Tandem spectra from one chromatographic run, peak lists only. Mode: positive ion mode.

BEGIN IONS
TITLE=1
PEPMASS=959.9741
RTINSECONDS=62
959.9659 100
253.0794 6
801.7633 6
957.9797 5
129.0586 5
793.4374 5
824.6789 5
375.2143 5
END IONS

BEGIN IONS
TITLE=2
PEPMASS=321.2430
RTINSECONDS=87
162.9744 100
240.9875 94
180.9853 22
241.9919 14
164.9677 13
319.2203 11
160.1374 11
243.0178 10
213.9623 9
149.9486 8
319.1349 8
244.9781 8
242.9874 8
182.9774 8
267.2115 8
164.9916 8
285.1960 8
278.1450 7
END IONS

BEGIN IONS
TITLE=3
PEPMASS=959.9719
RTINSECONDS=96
959.9642 100
107.9644 9
345.1142 8
820.6489 8
591.2461 7
815.7473 7
734.6188 7
831.1156 6
835.0390 6
745.2242 6
894.2429 6
829.8423 6
835.6487 6
889.3099 6
860.7285 6
867.6849 6
END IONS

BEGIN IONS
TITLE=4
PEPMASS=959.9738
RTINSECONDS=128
959.9667 100
808.8380 8
293.1729 8
486.9303 8
879.6201 8
671.8185 7
770.7181 7
919.5764 7
158.9559 7
798.8561 7
787.3102 7
944.0104 6
107.9636 6
620.7324 6
709.6642 6
819.3033 6
855.9408 6
182.0777 6
END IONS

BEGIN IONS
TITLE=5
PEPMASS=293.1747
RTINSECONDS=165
293.1725 100
160.1323 25
291.1920 19
273.2180 13
274.2224 10
291.1508 9
229.1303 8
261.8319 7
291.0369 7
267.1660 7
224.9738 7
223.0941 7
163.0342 7
217.0418 7
253.1203 7
197.0165 6
189.9958 6
212.9824 6
END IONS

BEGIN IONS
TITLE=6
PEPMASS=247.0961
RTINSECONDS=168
247.0941 100
229.0826 62
245.0930 16
173.0955 12
245.1236 10
175.0939 10
188.0612 9
176.0723 8
220.0781 8
187.0527 8
193.0613 7
192.0174 7
124.9920 7
106.9980 7
192.1305 7
160.9923 7
173.9843 6
99.8761 6
END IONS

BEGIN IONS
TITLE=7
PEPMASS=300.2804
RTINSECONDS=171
300.2766 100
225.1097 14
162.9739 8
173.1311 7
140.1405 7
298.1152 7
179.9597 6
240.9885 6
298.3171 6
257.9741 6
218.1221 6
235.1628 6
135.0791 6
221.1127 5
285.0704 5
195.0825 5
233.1515 5
291.7679 5
END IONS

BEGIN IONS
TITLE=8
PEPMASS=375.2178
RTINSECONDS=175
375.2139 100
373.1973 12
159.0111 5
342.1868 5
222.0578 4
248.1357 4
343.1609 4
145.0996 4
260.0410 4
181.0533 4
205.1297 4
244.2168 4
162.9807 4
295.1473 4
237.1510 4
255.1761 4
175.1257 4
213.0085 4
END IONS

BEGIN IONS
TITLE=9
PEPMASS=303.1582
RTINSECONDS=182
303.1561 100
301.2138 23
157.1002 11
267.2106 10
199.1413 10
285.2273 9
252.1161 8
215.1425 8
301.1318 8
183.1146 8
229.1585 8
301.1177 8
257.1402 8
284.2115 8
187.0828 7
243.1669 7
147.1186 7
285.1506 6
END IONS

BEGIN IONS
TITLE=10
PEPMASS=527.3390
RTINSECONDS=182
275.1614 100
276.1656 25
283.2028 12
158.0613 11
525.2923 10
213.1304 9
263.1311 8
398.8802 8
452.2396 8
473.2550 8
134.0990 8
259.1463 8
355.2061 8
109.1019 8
281.1534 8
149.0992 7
233.0355 7
272.1234 7
END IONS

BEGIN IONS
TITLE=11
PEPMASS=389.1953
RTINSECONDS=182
389.1972 100
136.9706 83
149.0276 81
374.1945 73
329.0086 66
280.7598 62
350.9019 57
139.0084 51
179.0716 51
273.1349 51
149.0530 50
207.1014 49
213.8137 49
174.1391 48
229.0758 48
234.1065 48
330.1757 47
217.1002 45
END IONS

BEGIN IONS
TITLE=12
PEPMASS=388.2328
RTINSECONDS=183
388.2301 100
307.1497 6
271.1721 5
149.0233 5
167.0343 5
280.1698 4
234.1126 4
317.1645 4
135.0791 4
369.1670 4
291.1627 4
357.2140 4
355.1836 4
356.1632 4
303.1570 3
386.3167 3
372.1949 3
308.6730 3
END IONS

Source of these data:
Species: Cyanobacteria
Instrument: maXis
Preparation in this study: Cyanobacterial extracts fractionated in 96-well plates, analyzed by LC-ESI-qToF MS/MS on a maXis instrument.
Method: LC-ESI-qToF MS/MS, maXis
Study: Cyanobacteria
